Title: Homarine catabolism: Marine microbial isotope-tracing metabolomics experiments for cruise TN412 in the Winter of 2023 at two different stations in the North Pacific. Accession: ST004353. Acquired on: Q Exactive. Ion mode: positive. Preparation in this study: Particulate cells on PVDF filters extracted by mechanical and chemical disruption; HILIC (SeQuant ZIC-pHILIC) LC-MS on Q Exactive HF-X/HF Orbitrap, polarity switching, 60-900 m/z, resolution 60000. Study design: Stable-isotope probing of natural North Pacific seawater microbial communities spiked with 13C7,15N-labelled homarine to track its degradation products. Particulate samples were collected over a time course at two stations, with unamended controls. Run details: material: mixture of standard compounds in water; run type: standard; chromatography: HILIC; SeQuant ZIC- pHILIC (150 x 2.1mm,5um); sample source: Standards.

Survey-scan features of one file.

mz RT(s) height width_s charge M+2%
84.056 624 6.7e5 4 - -
75.056 624 5.9e5 4 - -
122.072 624 5.7e5 4 - -
113.071 624 5.2e5 4 - -
112.051 624 4.7e5 4 - -
89.072 624 4.4e5 5 - -
95.061 624 4.2e5 4 - -
125.082 624 3.7e5 4 - -
156.077 624 3.7e5 5 - -
99.056 624 3.4e5 4 - -
111.092 624 3.3e5 7 - -
152.082 624 3.3e5 5 - -
125.071 624 3.3e5 4 - -
194.104 624 3.3e5 5 - -
138.066 624 3.1e5 5 - -
141.000 624 2.7e5 7 - -
150.078 624 2.7e5 4 - -
103.087 624 2.6e5 5 - -
278.093 627 6.3e5 13 1 -
277.090 630 6.0e6 13 - -
272.134 630 2.4e6 10 1 -
255.108 630 8.0e5 10 1 -
300.166 630 3.4e5 10 1 -
93.055 630 2.9e5 11 - -
293.063 630 2.6e5 12 - -
73.077 631 1.1e6 3 - -
98.072 631 1.1e6 4 - -
112.087 631 5.6e5 3 - -
101.071 631 4.0e5 3 - -
97.077 631 2.9e5 4 - -
140.082 632 2.5e5 5 - -
152.042 643 3.5e5 10 - -
141.001 643 3.5e5 16 - -
151.042 644 4.2e7 10 1 5
97.992 644 1.0e6 38 - -
79.022 645 3.3e6 10 1 7
205.068 651 2.9e6 9 1 -
234.077 652 5.7e5 10 1 -
246.082 652 3.2e5 11 - -
162.076 653 5.3e7 9 1 1
90.056 653 8.6e6 9 1 -
144.066 653 6.1e6 9 1 1
116.071 653 2.3e6 9 1 -
121.069 653 5.1e5 9 - -
340.036 653 3.6e5 11 - -
98.061 653 6.3e6 9 1 -
241.130 654 8.1e6 13 1 1
346.055 662 1.8e6 13 1 2
125.038 667 1.4e6 97 - -
73.077 668 1.1e7 4 - -
98.072 668 6.8e6 4 - -
112.087 668 5.2e6 3 - -
101.071 668 5.1e6 4 - -
118.087 668 4.0e6 4 1 -
97.077 668 3.6e6 3 - -
140.082 668 2.2e6 4 - -
110.072 668 2.2e6 3 - -
143.082 668 1.9e6 3 - -
124.087 668 1.8e6 4 1 -
137.082 668 1.8e6 3 - -
102.067 668 1.7e6 4 - -
83.061 668 1.6e6 4 1 -
122.072 668 1.4e6 3 - -
135.048 668 1.4e6 4 - -
132.102 668 1.4e6 3 - -
146.118 668 1.4e6 4 - -
151.098 668 1.3e6 5 - -
123.067 668 1.3e6 3 - -
126.066 668 1.3e6 3 - -
87.092 668 1.2e6 4 - -
85.077 668 1.1e6 4 - -
117.066 668 1.1e6 4 - -
136.087 668 1.0e6 3 - -
154.098 668 1.0e6 5 - -
84.056 668 9.7e5 4 - -
99.067 668 9.6e5 3 - -
99.056 668 9.2e5 4 - -
113.071 668 8.8e5 4 - -
95.061 668 8.4e5 4 - -
149.082 668 7.5e5 5 - -
112.051 668 7.5e5 3 - -
170.093 668 7.4e5 4 - -
75.056 668 7.1e5 4 - -
150.078 668 7.1e5 3 - -
138.066 668 6.8e5 4 - -
128.082 668 6.8e5 4 - -
125.071 668 6.5e5 4 - -
111.092 668 6.5e5 3 - -
89.072 668 6.4e5 4 - -
156.077 668 6.3e5 3 - -
114.067 668 6.3e5 6 - -
115.087 668 6.1e5 6 - -
152.082 668 5.8e5 3 - -
125.082 668 5.6e5 4 - -
127.087 668 5.5e5 4 - -
86.061 668 5.5e5 5 - -
190.108 668 5.4e5 4 - -
76.076 668 5.3e5 7 - -
166.098 668 5.2e5 3 - -
100.051 668 4.7e5 4 - -
